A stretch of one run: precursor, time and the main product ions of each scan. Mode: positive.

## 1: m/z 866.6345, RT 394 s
184.0733 : 11%
808.5844 : 100%
866.6313 : 20%

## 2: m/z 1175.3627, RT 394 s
184.0724 : 11%
746.5670 : 4%
747.5704 : 3%
758.5668 : 64%
759.5702 : 10%
760.5724 : 3%
780.5449 : 3%
781.5547 : 3%
782.5667 : 23%
783.5667 : 7%
784.5827 : 100%
785.5846 : 20%
786.5898 : 3%
806.5670 : 8%
807.5702 : 7%
808.5791 : 61%
809.5861 : 8%
1175.3496 : 8%

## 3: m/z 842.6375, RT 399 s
184.0738 : 11%
784.5844 : 100%
842.6373 : 15%

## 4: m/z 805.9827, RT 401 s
184.0737 : 48%
185.0777 : 3%
623.4996 : 2%
747.4932 : 3%
747.5723 : 2%
758.5666 : 2%
759.5696 : 2%
782.5683 : 1%
783.5713 : 2%
784.5837 : 100%
785.5877 : 74%
786.5906 : 16%
797.5913 : 1%

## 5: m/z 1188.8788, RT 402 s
184.0729 : 11%
758.5671 : 10%
759.5722 : 6%
766.5706 : 8%
767.5797 : 6%
772.5861 : 4%
773.5888 : 5%
774.5952 : 3%
784.5837 : 100%
785.5869 : 59%
786.5896 : 11%
792.5876 : 4%
806.5639 : 4%
807.5693 : 5%
808.5842 : 44%
809.5872 : 24%
810.5967 : 12%
811.6077 : 3%

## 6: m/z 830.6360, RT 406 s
184.0725 : 14%
647.4995 : 5%
771.4926 : 6%
772.5850 : 100%
830.6370 : 22%

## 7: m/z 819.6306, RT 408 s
184.0738 : 36%
185.0770 : 4%
760.5847 : 8%
761.5876 : 100%
810.6021 : 6%
811.6041 : 5%

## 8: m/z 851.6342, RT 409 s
184.0741 : 14%
792.5905 : 10%
793.5900 : 100%
851.6348 : 34%

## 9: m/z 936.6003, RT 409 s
184.0739 : 11%
742.5711 : 100%
919.4752 : 3%
936.5984 : 20%

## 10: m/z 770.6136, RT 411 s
184.0737 : 100%
185.0763 : 19%
186.0782 : 6%
629.5411 : 4%
760.5825 : 30%
761.5870 : 62%
762.5901 : 53%
763.5903 : 18%
768.1173 : 2%

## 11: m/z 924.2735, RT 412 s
223.0638 : 2%
266.9983 : 2%
281.0501 : 5%
297.0836 : 2%
341.0163 : 8%
355.0705 : 28%
359.0284 : 2%
371.1015 : 26%
415.0371 : 2%
429.0889 : 22%
445.1201 : 17%
503.1076 : 4%
519.1379 : 3%
519.1588 : 1%
651.1559 : 1%
889.2336 : 14%
921.3009 : 2%
924.2687 : 100%

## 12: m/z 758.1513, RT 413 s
86.0972 : 1%
125.0000 : 2%
184.0734 : 100%
185.0770 : 2%
756.1290 : 1%

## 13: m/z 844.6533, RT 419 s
184.0733 : 13%
786.5987 : 100%

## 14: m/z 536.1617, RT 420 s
73.0491 : 4%
147.0660 : 15%
149.0470 : 9%
207.0328 : 5%
221.0834 : 10%
223.0646 : 8%
265.0196 : 5%
265.0326 : 2%
281.0502 : 86%
299.0630 : 26%
326.9648 : 24%
341.0165 : 19%
344.9803 : 6%
415.0349 : 31%
503.1068 : 40%
519.0999 : 2%
519.1365 : 37%
536.1680 : 100%

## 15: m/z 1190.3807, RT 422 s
184.0735 : 11%
749.5123 : 7%
760.5831 : 17%
761.6039 : 4%
771.6158 : 5%
774.5996 : 4%
782.5576 : 3%
784.5847 : 7%
786.5966 : 100%
787.5985 : 14%
788.6000 : 3%
788.6259 : 3%
808.5834 : 78%
809.5748 : 6%
810.5948 : 32%
811.6028 : 6%
834.6050 : 4%
1190.3838 : 41%

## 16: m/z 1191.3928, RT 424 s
184.0733 : 7%
760.5853 : 2%
786.6003 : 100%
787.6019 : 14%
788.6062 : 2%
808.5811 : 6%
809.5840 : 7%
810.5989 : 50%
811.5975 : 5%
836.6145 : 2%
1191.3875 : 6%

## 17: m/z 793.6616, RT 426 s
184.0732 : 55%
185.0765 : 5%
608.5707 : 3%
610.5336 : 3%
651.5366 : 6%
652.5345 : 100%
734.5165 : 4%
758.5654 : 11%
759.5781 : 5%
760.5796 : 12%
782.5643 : 21%
783.5736 : 13%
783.6147 : 5%
784.5730 : 3%
784.6077 : 2%
786.5947 : 33%
787.6061 : 18%
791.0696 : 2%

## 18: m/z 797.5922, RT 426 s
184.0731 : 100%
185.0752 : 9%
625.5161 : 7%
656.5568 : 4%
749.5049 : 10%
786.5967 : 71%
787.6011 : 10%
788.6030 : 10%
789.6064 : 7%
790.6157 : 4%

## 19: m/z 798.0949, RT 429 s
86.0972 : 2%
125.0004 : 2%
184.0732 : 100%
185.0754 : 5%
502.3291 : 2%
603.5281 : 3%
604.5355 : 2%
625.5134 : 8%
626.5120 : 4%
749.5015 : 10%
750.5089 : 7%
768.5764 : 1%
779.6337 : 2%
786.5974 : 66%
787.5983 : 61%
788.5928 : 2%
788.6235 : 1%
798.0875 : 16%

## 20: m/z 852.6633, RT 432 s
184.0729 : 12%
792.0630 : 1%
792.5967 : 2%
793.4982 : 2%
793.5859 : 2%
794.6024 : 100%
797.8325 : 1%

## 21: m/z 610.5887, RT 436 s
59.0629 : 15%
264.2678 : 1%
283.2618 : 1%
311.2516 : 2%
312.2603 : 2%
313.2638 : 3%
314.2850 : 1%
337.2729 : 1%
338.2775 : 3%
339.2767 : 2%
355.0685 : 1%
369.3532 : 1%
534.5186 : 3%
552.5345 : 1%
573.4825 : 1%
575.4910 : 33%
593.5013 : 4%
610.5831 : 100%

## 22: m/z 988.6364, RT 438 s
184.0727 : 8%
628.5940 : 2%
629.6066 : 6%
647.6156 : 2%
791.6442 : 1%
794.6008 : 100%
820.6207 : 2%
953.7004 : 7%
953.7321 : 3%
971.7181 : 15%
988.6280 : 26%

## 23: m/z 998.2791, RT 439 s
221.0844 : 1%
223.0653 : 1%
266.9984 : 1%
281.0506 : 4%
297.0812 : 1%
299.0604 : 1%
341.0182 : 4%
355.0693 : 17%
359.0310 : 1%
371.1009 : 18%
415.0354 : 1%
429.0873 : 12%
445.1194 : 11%
503.1047 : 7%
519.1418 : 2%
725.1556 : 1%
963.2484 : 10%
998.2857 : 100%

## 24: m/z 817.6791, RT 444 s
184.0732 : 30%
185.0780 : 2%
186.0781 : 1%
465.3408 : 3%
634.5272 : 1%
655.6025 : 1%
758.5259 : 3%
758.5523 : 1%
759.6348 : 71%
782.6501 : 1%
799.6719 : 2%
817.6724 : 100%

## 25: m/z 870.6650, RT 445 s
184.0728 : 10%
811.6640 : 1%
812.6155 : 100%
870.6561 : 25%

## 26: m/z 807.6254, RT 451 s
184.0739 : 5%
185.0765 : 1%
624.5662 : 12%
748.5552 : 20%
786.6027 : 1%
788.6177 : 2%
807.6260 : 100%

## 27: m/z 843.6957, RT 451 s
184.0738 : 17%
785.6478 : 100%
843.6948 : 18%

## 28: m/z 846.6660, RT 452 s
184.0737 : 12%
788.6117 : 100%

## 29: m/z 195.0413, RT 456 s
88.9378 : 12%
92.9319 : 2%
114.9524 : 5%
116.9685 : 100%
134.9789 : 5%
152.9889 : 2%

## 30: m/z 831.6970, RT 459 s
184.0739 : 26%
773.6464 : 39%
813.6822 : 1%
831.6907 : 100%

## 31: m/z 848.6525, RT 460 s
184.0736 : 14%
789.6113 : 1%
790.6187 : 12%
845.9125 : 1%
848.6487 : 100%

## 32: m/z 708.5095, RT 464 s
383.1379 : 1%
439.2026 : 3%
495.2621 : 16%
551.3257 : 22%
593.5274 : 1%
607.3873 : 32%
663.4501 : 66%
667.2369 : 8%
708.5077 : 100%

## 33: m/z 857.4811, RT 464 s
116.9681 : 2%
134.9804 : 1%
184.0727 : 11%
185.0777 : 1%
195.0358 : 49%
762.4957 : 1%
798.6360 : 1%
799.6599 : 63%
857.4765 : 100%

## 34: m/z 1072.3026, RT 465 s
221.0841 : 1%
223.0638 : 1%
267.0006 : 1%
281.0507 : 3%
297.0814 : 1%
299.0590 : 1%
341.0167 : 3%
355.0696 : 16%
371.1009 : 16%
415.0338 : 1%
429.0878 : 10%
445.1182 : 11%
503.1064 : 5%
519.1351 : 2%
577.1240 : 1%
815.2096 : 1%
1037.2605 : 11%
1072.3022 : 100%

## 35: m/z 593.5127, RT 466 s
59.0599 : 7%
59.0677 : 3%
195.0364 : 26%
245.2175 : 7%
311.2537 : 18%
311.2663 : 11%
313.2698 : 37%
327.2950 : 11%
337.2701 : 8%
339.2935 : 11%
399.2550 : 3%
411.0481 : 6%
535.3550 : 14%
575.4955 : 100%
575.5109 : 37%
575.5590 : 17%
576.5515 : 25%
593.5197 : 90%

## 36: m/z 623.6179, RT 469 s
59.0629 : 11%
195.0376 : 10%
217.1913 : 1%
281.2947 : 3%
282.2890 : 2%
325.2657 : 1%
371.0483 : 4%
429.3831 : 3%
565.5555 : 1%
588.5087 : 10%
623.6147 : 100%

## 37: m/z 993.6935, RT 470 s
184.0731 : 10%
798.6353 : 2%
799.6608 : 100%
933.6168 : 2%
933.6528 : 2%
993.6884 : 22%

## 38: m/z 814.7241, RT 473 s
86.0977 : 2%
124.9997 : 3%
184.0728 : 100%
185.0760 : 31%
796.6724 : 13%
812.0658 : 7%

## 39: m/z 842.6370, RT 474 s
184.0730 : 24%
185.0765 : 3%
652.5953 : 8%
680.6164 : 1%
766.6527 : 5%
776.5849 : 6%
776.6098 : 2%
783.5759 : 2%
784.5812 : 100%
786.5932 : 39%
786.6681 : 3%
814.7277 : 1%
835.6385 : 1%
835.6674 : 6%
836.6506 : 2%

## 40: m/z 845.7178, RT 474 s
184.0734 : 17%
787.5842 : 2%
787.6649 : 100%
845.7149 : 15%

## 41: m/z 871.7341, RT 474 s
184.0733 : 16%
813.6810 : 100%
871.7332 : 14%

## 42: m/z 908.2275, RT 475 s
184.0723 : 2%
223.0630 : 3%
281.0490 : 4%
297.0813 : 3%
299.0583 : 2%
341.0154 : 5%
355.0688 : 21%
371.0996 : 22%
429.0899 : 10%
445.1197 : 12%
503.1156 : 2%
519.1395 : 2%
785.1191 : 1%
848.6445 : 2%
849.6540 : 9%
850.6615 : 2%
850.6852 : 3%
908.2374 : 100%

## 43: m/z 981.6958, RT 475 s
184.0731 : 12%
787.5970 : 2%
787.6653 : 100%
981.6921 : 23%

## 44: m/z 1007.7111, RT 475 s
184.0730 : 10%
813.6804 : 100%
1007.7042 : 20%

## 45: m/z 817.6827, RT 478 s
184.0737 : 16%
185.0764 : 4%
186.0786 : 3%
187.0813 : 1%
637.6288 : 3%
654.6349 : 1%
655.6376 : 7%
758.5654 : 2%
759.5682 : 35%
761.5761 : 1%
799.6684 : 2%
809.6329 : 1%
809.6634 : 1%
810.6586 : 1%
813.6790 : 1%
815.0283 : 1%
817.6856 : 100%

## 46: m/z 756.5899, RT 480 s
184.0734 : 3%
322.3485 : 1%
335.3300 : 1%
337.2735 : 28%
339.2883 : 1%
365.3067 : 1%
418.3008 : 1%
420.3225 : 15%
460.2809 : 2%
460.3009 : 1%
551.5070 : 1%
615.5670 : 10%
738.5764 : 1%
754.1490 : 1%
756.5811 : 100%

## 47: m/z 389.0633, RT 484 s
116.9682 : 24%
134.9785 : 4%
152.9883 : 2%
195.0362 : 100%
329.0085 : 1%
371.0537 : 18%
389.0651 : 7%

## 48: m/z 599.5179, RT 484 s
59.0634 : 25%
195.0289 : 2%
313.2690 : 2%
325.2719 : 8%
564.4844 : 2%
564.5066 : 12%
582.5426 : 1%
597.5855 : 3%
599.5143 : 100%

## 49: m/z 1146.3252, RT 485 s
221.0841 : 1%
266.9999 : 1%
281.0512 : 3%
297.0828 : 1%
299.0613 : 1%
341.0173 : 3%
355.0700 : 14%
371.1013 : 15%
429.0887 : 12%
445.1191 : 10%
503.1044 : 4%
519.1392 : 2%
577.1257 : 1%
651.1411 : 1%
741.1911 : 1%
1095.2518 : 1%
1111.2848 : 12%
1146.3224 : 100%

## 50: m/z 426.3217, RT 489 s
101.0615 : 14%
131.0772 : 4%
162.9442 : 14%
262.2590 : 4%
336.8548 : 8%
346.2121 : 4%
409.2781 : 21%
417.3165 : 26%
426.3163 : 100%

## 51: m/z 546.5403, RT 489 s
89.0613 : 9%
133.0885 : 1%
151.0959 : 47%
347.3165 : 6%
426.3238 : 4%
466.4229 : 7%
546.5394 : 100%

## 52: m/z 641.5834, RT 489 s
59.0634 : 1%
195.0349 : 2%
339.2893 : 8%
340.2905 : 12%
341.2931 : 18%
342.2988 : 9%
604.5174 : 3%
604.5508 : 2%
605.5211 : 1%
605.5519 : 1%
606.5404 : 100%
624.5196 : 2%
624.5504 : 4%
641.5809 : 38%

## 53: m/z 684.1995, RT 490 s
73.0488 : 1%
147.0660 : 1%
207.0294 : 2%
221.0855 : 4%
223.0730 : 1%
225.0438 : 1%
239.0919 : 1%
266.9990 : 2%
281.0544 : 3%
341.0170 : 16%
355.0684 : 10%
359.0302 : 2%
400.9905 : 2%
429.0856 : 26%
474.9981 : 1%
489.0652 : 1%
682.0331 : 2%
684.1989 : 100%

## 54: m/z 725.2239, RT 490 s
59.0630 : 16%
364.2844 : 3%
452.3378 : 3%
542.4709 : 7%
577.5344 : 3%
621.0248 : 3%
621.0511 : 1%
643.5190 : 34%
666.4635 : 2%
725.2221 : 100%

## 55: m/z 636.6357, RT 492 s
59.0632 : 16%
111.1136 : 2%
250.2546 : 2%
264.2681 : 13%
310.2977 : 4%
313.2718 : 2%
337.2819 : 8%
339.2925 : 9%
511.3201 : 1%
578.5853 : 2%
600.6113 : 7%
601.5158 : 39%
601.5797 : 1%
618.5812 : 3%
618.6140 : 30%
619.5212 : 3%
619.5668 : 2%
636.6375 : 100%

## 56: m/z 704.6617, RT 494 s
59.0636 : 10%
184.0721 : 15%
185.0776 : 3%
195.0337 : 1%
257.2322 : 1%
311.2912 : 1%
336.2294 : 1%
369.3592 : 2%
370.3350 : 1%
628.5957 : 3%
646.6059 : 1%
669.4620 : 1%
702.4645 : 1%
702.5131 : 1%
704.6641 : 100%

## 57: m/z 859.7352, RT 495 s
184.0728 : 13%
640.5965 : 1%
764.6011 : 2%
801.6800 : 100%
859.7294 : 19%

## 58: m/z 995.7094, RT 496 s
184.0730 : 11%
801.6801 : 100%
995.7077 : 26%

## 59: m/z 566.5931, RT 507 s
59.0623 : 25%
116.9696 : 1%
162.9471 : 1%
195.0372 : 12%
253.0822 : 3%
282.2773 : 2%
311.3053 : 12%
371.0603 : 7%
372.0470 : 14%
476.3134 : 9%
492.5270 : 2%
548.5486 : 3%
549.3505 : 4%
549.4804 : 4%
549.5228 : 13%
550.6280 : 25%
550.6507 : 5%
566.5968 : 100%

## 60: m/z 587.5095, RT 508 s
59.0626 : 100%
181.0839 : 6%
195.0357 : 26%
313.2875 : 17%
393.2602 : 7%
531.3370 : 11%
535.3273 : 18%
552.5017 : 11%

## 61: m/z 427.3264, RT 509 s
101.0622 : 6%
102.0636 : 1%
162.9439 : 19%
184.0763 : 3%
222.0220 : 11%
232.9920 : 13%
240.0310 : 10%
264.2695 : 12%
324.3214 : 2%
410.3994 : 9%
418.3206 : 69%
427.3253 : 100%

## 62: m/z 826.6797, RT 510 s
184.0736 : 43%
467.3677 : 4%
493.3812 : 4%
577.5241 : 2%
632.6332 : 2%
643.6120 : 1%
646.6504 : 2%
654.6111 : 10%
768.5707 : 2%
778.6063 : 17%
778.6376 : 3%
808.6902 : 4%
814.6846 : 1%
815.6935 : 100%
816.7096 : 2%
823.9908 : 3%

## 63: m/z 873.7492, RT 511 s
184.0735 : 14%
815.6995 : 100%
873.7499 : 15%

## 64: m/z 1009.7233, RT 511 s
184.0734 : 11%
815.6973 : 100%
1009.7245 : 25%

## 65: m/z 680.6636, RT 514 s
59.0632 : 15%
264.2681 : 1%
381.3004 : 2%
383.3153 : 4%
407.3162 : 3%
409.3342 : 1%
435.3466 : 1%
463.3800 : 1%
495.2653 : 2%
547.4704 : 1%
551.3254 : 3%
575.5010 : 3%
604.5994 : 4%
607.3889 : 4%
622.6097 : 1%
662.6464 : 1%
663.4529 : 12%
680.6646 : 100%

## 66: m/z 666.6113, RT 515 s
135.1156 : 1%
264.2643 : 2%
265.2528 : 2%
293.2849 : 1%
339.2894 : 20%
341.2982 : 2%
365.2991 : 1%
367.3213 : 19%
369.3419 : 1%
630.6274 : 1%
631.5637 : 100%
648.6280 : 4%
649.5514 : 1%
649.5712 : 4%
666.6067 : 37%

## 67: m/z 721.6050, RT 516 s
59.0633 : 17%
59.0834 : 1%
184.0734 : 2%
236.2406 : 4%
250.2431 : 1%
264.2687 : 8%
369.3498 : 6%
370.3528 : 6%
580.5285 : 16%
580.5714 : 4%
604.6014 : 37%
616.1548 : 1%
622.5825 : 8%
622.6110 : 10%
622.6290 : 9%
686.4704 : 8%
721.5984 : 100%

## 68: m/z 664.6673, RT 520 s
59.0634 : 13%
267.2888 : 3%
278.2806 : 4%
279.2909 : 6%
280.3015 : 2%
296.3092 : 2%
298.2974 : 2%
370.3575 : 3%
552.3077 : 2%
606.5996 : 2%
608.3860 : 4%
628.6170 : 5%
629.5440 : 7%
646.5942 : 2%
646.6361 : 27%
646.6636 : 6%
647.5521 : 3%
664.6656 : 100%

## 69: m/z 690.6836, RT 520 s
59.0634 : 11%
266.2771 : 2%
369.3568 : 2%
393.3298 : 1%
655.5803 : 3%
690.6772 : 100%

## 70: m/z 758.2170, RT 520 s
147.0665 : 1%
184.0745 : 8%
207.0343 : 1%
221.0837 : 3%
281.0501 : 13%
295.1080 : 1%
299.0622 : 2%
326.9631 : 2%
341.0171 : 6%
355.0699 : 5%
359.0348 : 1%
415.0319 : 4%
429.0851 : 9%
445.1168 : 1%
475.0055 : 1%
503.1099 : 12%
741.1752 : 1%
758.2194 : 100%

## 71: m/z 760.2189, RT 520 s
184.0723 : 10%
225.0397 : 1%
281.0503 : 7%
282.0510 : 2%
283.0429 : 2%
341.0185 : 2%
342.0208 : 2%
343.0112 : 2%
355.0673 : 3%
357.0695 : 2%
415.0374 : 2%
429.0885 : 3%
430.0963 : 2%
431.0891 : 4%
503.1064 : 4%
504.1050 : 4%
505.1023 : 9%
760.2170 : 100%

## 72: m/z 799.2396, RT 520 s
59.0628 : 7%
184.0706 : 4%
217.0141 : 14%
411.0270 : 1%
411.0471 : 27%
587.0464 : 6%
605.0649 : 6%
605.0845 : 2%
759.5535 : 2%
760.5658 : 3%
782.5373 : 2%
782.5714 : 6%
796.6834 : 5%
799.2450 : 100%

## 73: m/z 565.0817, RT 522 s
116.9691 : 2%
195.0355 : 20%
268.9490 : 3%
295.0028 : 2%
310.9966 : 6%
329.0064 : 14%
353.0464 : 2%
371.0528 : 100%
565.0815 : 9%

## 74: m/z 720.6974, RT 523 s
59.0622 : 8%
184.0727 : 3%
278.2830 : 1%
317.2079 : 1%
335.2196 : 1%
369.3512 : 4%
579.5330 : 19%
644.6330 : 3%
662.6431 : 1%
703.4890 : 2%
703.5886 : 1%
720.6924 : 100%

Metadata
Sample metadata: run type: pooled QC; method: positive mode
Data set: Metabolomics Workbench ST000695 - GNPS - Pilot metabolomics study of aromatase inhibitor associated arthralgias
